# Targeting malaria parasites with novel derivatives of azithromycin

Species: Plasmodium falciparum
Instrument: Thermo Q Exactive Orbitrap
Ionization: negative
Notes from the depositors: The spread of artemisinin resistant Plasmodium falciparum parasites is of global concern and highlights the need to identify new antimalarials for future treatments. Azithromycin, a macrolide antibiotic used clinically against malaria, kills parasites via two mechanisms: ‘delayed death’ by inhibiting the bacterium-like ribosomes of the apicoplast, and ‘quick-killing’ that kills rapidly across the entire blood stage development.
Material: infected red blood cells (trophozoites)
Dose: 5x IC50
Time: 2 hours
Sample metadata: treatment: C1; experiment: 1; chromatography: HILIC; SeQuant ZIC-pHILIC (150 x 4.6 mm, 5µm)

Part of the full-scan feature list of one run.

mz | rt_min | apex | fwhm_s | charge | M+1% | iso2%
862.773 | 12.32 | 3.6e4 | 6 | - | - | -
760.752 | 12.34 | 1.3e5 | 48 | - | - | -
154.049 | 12.34 | 4.6e4 | 7 | - | - | -
909.710 | 12.34 | 3.4e4 | 24 | - | - | -
112.986 | 12.35 | 4.2e4 | 5 | - | - | -
204.913 | 12.35 | 3.8e4 | 10 | - | - | -
820.781 | 12.35 | 3.8e4 | 7 | - | - | -
959.713 | 12.35 | 3.5e4 | 18 | - | - | -
719.263 | 12.37 | 6.9e4 | 27 | - | - | -
1037.656 | 12.37 | 4.1e4 | 13 | - | - | -
767.745 | 12.37 | 4.1e4 | 11 | 3 | 75 | -
725.805 | 12.37 | 3.8e4 | 8 | - | - | -
817.398 | 12.37 | 3.7e4 | 12 | - | - | -
145.062 | 12.39 | 1.2e5 | 19 | - | - | -
116.929 | 12.39 | 8.4e4 | 76 | - | - | -
652.791 | 12.39 | 6.9e4 | 10 | - | - | -
1015.674 | 12.39 | 4.0e4 | 23 | - | - | -
188.957 | 12.39 | 3.5e4 | 9 | - | - | -
979.343 | 12.40 | 4.6e4 | 12 | - | - | -
898.210 | 12.40 | 4.5e4 | 9 | - | - | -
829.421 | 12.40 | 3.8e4 | 10 | - | - | -
132.868 | 12.40 | 3.6e4 | 6 | - | - | -
504.210 | 12.42 | 4.0e4 | 7 | - | - | -
516.333 | 12.42 | 3.5e4 | 14 | - | - | -
610.824 | 12.43 | 1.2e5 | 14 | - | - | -
746.753 | 12.43 | 6.3e4 | 13 | - | - | -
838.058 | 12.43 | 6.1e4 | 12 | - | - | -
730.785 | 12.43 | 4.8e4 | 7 | - | - | -
702.791 | 12.43 | 4.3e4 | 9 | - | - | -
114.936 | 12.43 | 3.4e4 | 4 | - | - | -
216.099 | 12.45 | 9.9e4 | 12 | - | - | -
716.789 | 12.45 | 7.4e4 | 39 | - | - | -
724.770 | 12.45 | 5.7e4 | 5 | - | - | -
972.681 | 12.45 | 5.5e4 | 28 | - | - | -
1116.639 | 12.45 | 4.8e4 | 18 | - | - | -
683.771 | 12.45 | 4.7e4 | 13 | - | - | -
295.406 | 12.47 | 6.2e4 | 58 | - | - | -
1056.650 | 12.48 | 4.6e4 | 6 | - | - | -
682.123 | 12.48 | 3.8e4 | 10 | - | - | -
241.094 | 12.50 | 8.9e4 | 20 | - | - | -
739.261 | 12.50 | 5.6e4 | 24 | - | - | -
792.244 | 12.51 | 4.6e4 | 8 | - | - | -
822.751 | 12.53 | 6.2e4 | 10 | - | - | -
702.792 | 12.53 | 4.2e4 | 5 | - | - | -
845.730 | 12.53 | 3.9e4 | 10 | - | - | -
961.690 | 12.55 | 3.9e4 | 7 | - | - | -
580.815 | 12.56 | 4.1e4 | 11 | - | - | -
451.305 | 12.56 | 3.8e4 | 19 | - | - | -
948.725 | 12.56 | 3.4e4 | 11 | - | - | -
705.798 | 12.58 | 7.7e4 | 5 | - | - | -
679.503 | 12.58 | 6.9e4 | 19 | - | - | -
560.316 | 12.58 | 5.5e4 | 12 | 2 | 67 | -
895.367 | 12.58 | 5.3e4 | 16 | - | - | -
714.817 | 12.58 | 4.7e4 | 6 | - | - | -
725.808 | 12.58 | 4.4e4 | 13 | - | - | -
798.797 | 12.58 | 4.4e4 | 7 | - | - | -
842.761 | 12.58 | 4.4e4 | 7 | - | - | -
951.189 | 12.58 | 3.8e4 | 8 | - | - | -
661.451 | 12.58 | 3.8e4 | 6 | - | - | -
224.166 | 12.60 | 8.8e4 | 95 | - | - | -
504.860 | 12.60 | 5.4e4 | 9 | - | - | -
928.717 | 12.60 | 5.2e4 | 5 | - | - | -
614.801 | 12.60 | 4.9e4 | 15 | - | - | -
287.052 | 12.60 | 4.5e4 | 10 | - | - | -
853.752 | 12.60 | 4.1e4 | 17 | - | - | -
451.878 | 12.60 | 3.5e4 | 15 | - | - | -
683.818 | 12.61 | 6.2e4 | 8 | - | - | -
91.639 | 12.61 | 5.9e4 | 38 | - | - | -
730.785 | 12.61 | 5.9e4 | 11 | - | - | -
906.738 | 12.61 | 5.8e4 | 6 | - | - | -
686.780 | 12.61 | 5.3e4 | 7 | - | - | -
904.762 | 12.61 | 4.3e4 | 21 | - | - | -
710.118 | 12.61 | 4.1e4 | 9 | - | - | -
633.798 | 12.63 | 3.6e4 | 8 | - | - | -
792.745 | 12.63 | 3.5e4 | 12 | - | - | -
389.168 | 12.64 | 1.2e5 | 15 | - | - | -
420.877 | 12.64 | 6.7e4 | 16 | - | - | -
727.780 | 12.64 | 3.9e4 | 13 | - | - | -
572.080 | 12.64 | 3.6e4 | 10 | - | - | -
495.841 | 12.66 | 7.9e4 | 30 | - | - | -
758.779 | 12.66 | 7.6e4 | 14 | - | - | -
390.379 | 12.66 | 3.6e4 | 13 | - | - | -
253.087 | 12.68 | 1.1e5 | 14 | - | - | -
800.772 | 12.69 | 4.7e4 | 13 | - | - | -
862.772 | 12.69 | 4.0e4 | 11 | - | - | -
852.715 | 12.71 | 4.3e4 | 6 | - | - | -
325.904 | 12.72 | 4.8e4 | 11 | - | - | -
893.772 | 12.72 | 4.0e4 | 16 | - | - | -
460.405 | 12.74 | 1.0e5 | 17 | - | - | -
242.115 | 12.74 | 6.8e4 | 11 | - | - | -
494.190 | 12.74 | 5.7e4 | 13 | - | - | -
171.078 | 12.74 | 5.6e4 | 11 | - | - | -
792.245 | 12.74 | 4.6e4 | 15 | - | - | -
725.316 | 12.74 | 4.2e4 | 11 | - | - | -
245.043 | 12.76 | 2.7e5 | 14 | 1 | 6 | -
202.049 | 12.76 | 2.1e5 | 17 | - | - | -
472.089 | 12.76 | 6.7e4 | 12 | - | - | -
302.136 | 12.76 | 4.0e4 | 15 | - | - | -
719.096 | 12.76 | 3.6e4 | 14 | - | - | -
175.072 | 12.77 | 1.0e5 | 13 | - | - | -
